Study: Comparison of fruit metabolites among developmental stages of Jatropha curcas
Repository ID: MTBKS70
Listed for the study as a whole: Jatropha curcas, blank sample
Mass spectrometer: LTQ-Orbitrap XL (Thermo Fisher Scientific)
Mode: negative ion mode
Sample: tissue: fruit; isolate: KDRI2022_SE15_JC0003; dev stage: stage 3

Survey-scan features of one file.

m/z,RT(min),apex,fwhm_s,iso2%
162.953,0.65,1.5e6,82,-
160.956,0.80,2.4e6,41,-
179.056,0.92,2.6e6,83,-
160.956,1.01,2.4e6,23,-
161.045,1.33,1.1e6,138,-
160.956,1.54,2.5e6,30,-
162.953,1.86,1.5e6,134,-
179.056,3.10,1.8e6,111,-
264.967,3.46,1.5e6,27,64
225.061,4.64,3.7e6,35,-
462.081,4.70,1.6e6,10,14
576.062,4.72,1.2e6,25,28
158.978,4.83,9.1e6,8,1
472.924,4.83,1.3e6,16,-
272.958,4.89,1.8e7,18,28
158.978,4.89,9.6e6,15,14
386.938,4.89,8.5e6,20,41
586.904,4.89,1.2e6,16,-
503.917,4.89,9.8e5,16,-
587.905,4.89,8.5e5,16,-
614.899,4.89,8.5e5,16,-
588.901,4.89,8.4e5,16,7
500.918,4.91,5.2e6,16,51
130.983,4.91,1.3e6,23,13
462.081,5.02,1.5e6,12,15
875.324,5.11,8.9e5,19,11
162.953,5.11,8.7e5,21,15
160.956,5.17,1.5e6,21,-
697.210,5.17,1.0e6,16,9
348.101,5.20,6.4e6,19,4
394.107,5.20,1.4e6,19,5
207.059,5.20,1.2e6,17,-
568.070,5.20,1.1e6,16,67
218.962,5.23,5.6e6,21,63
368.998,5.23,8.5e5,9,-
338.988,5.26,1.2e7,9,2
128.959,5.28,3.8e6,5,-
376.944,5.28,1.7e6,7,-
112.986,5.28,1.6e6,5,-
432.063,5.31,9.6e5,9,-
180.921,5.37,2.7e6,7,-
302.838,5.37,1.9e6,7,-
264.882,5.37,1.8e6,7,-
386.799,5.37,1.5e6,9,-
470.760,5.37,9.8e5,9,-
364.869,5.43,1.9e6,14,17
280.908,5.43,1.8e6,16,14
448.830,5.43,1.6e6,14,26
196.947,5.43,1.2e6,17,-
128.959,5.46,2.5e7,9,-
532.791,5.46,1.2e6,16,34
616.753,5.46,1.2e6,12,39
700.714,5.46,1.1e6,12,44
784.675,5.46,8.6e5,10,58
380.843,5.52,9.5e6,14,28
464.804,5.52,7.0e6,12,35
548.765,5.52,5.1e6,12,41
632.726,5.52,4.3e6,12,48
128.959,5.54,2.9e7,14,7
296.882,5.54,1.2e7,14,23
212.921,5.54,1.1e7,14,15
716.688,5.54,3.4e6,12,56
800.649,5.54,2.8e6,10,63
884.610,5.54,1.7e6,12,75
968.571,5.54,1.2e6,12,97
1052.533,5.54,9.3e5,10,101
264.892,5.60,2.4e6,7,-
432.814,5.60,1.5e6,5,-
180.931,5.63,4.8e6,7,-
232.902,5.63,3.0e6,7,-
368.835,5.63,1.8e6,5,-
278.908,5.63,1.3e6,5,-
330.879,5.66,4.0e6,9,-
259.022,5.66,3.6e6,14,2
446.079,5.66,2.8e6,17,3
662.765,5.66,2.2e6,7,-
564.788,5.66,2.1e6,5,-
700.721,5.66,9.6e5,7,-
142.975,5.69,9.8e6,12,1
526.832,5.69,4.8e6,12,-
428.856,5.69,4.7e6,13,-
624.809,5.69,4.3e6,10,4
176.936,5.69,3.0e6,10,-
316.939,5.69,1.1e6,10,56
194.937,5.69,1.0e6,7,-
760.742,5.69,9.9e5,7,-
390.900,5.72,2.1e7,10,3
488.877,5.72,7.3e6,8,-
356.999,5.72,4.5e6,10,2
454.976,5.72,3.6e6,10,2
586.853,5.72,2.5e6,8,-
722.786,5.72,2.0e6,10,-
552.952,5.72,1.2e6,8,7
194.946,5.74,4.5e7,10,2
292.923,5.74,4.1e7,10,2
277.033,5.74,7.8e6,8,-
268.983,5.74,1.9e6,8,-
366.960,5.74,1.7e6,8,-
132.030,5.74,1.7e6,5,-
171.006,5.74,1.2e6,10,-
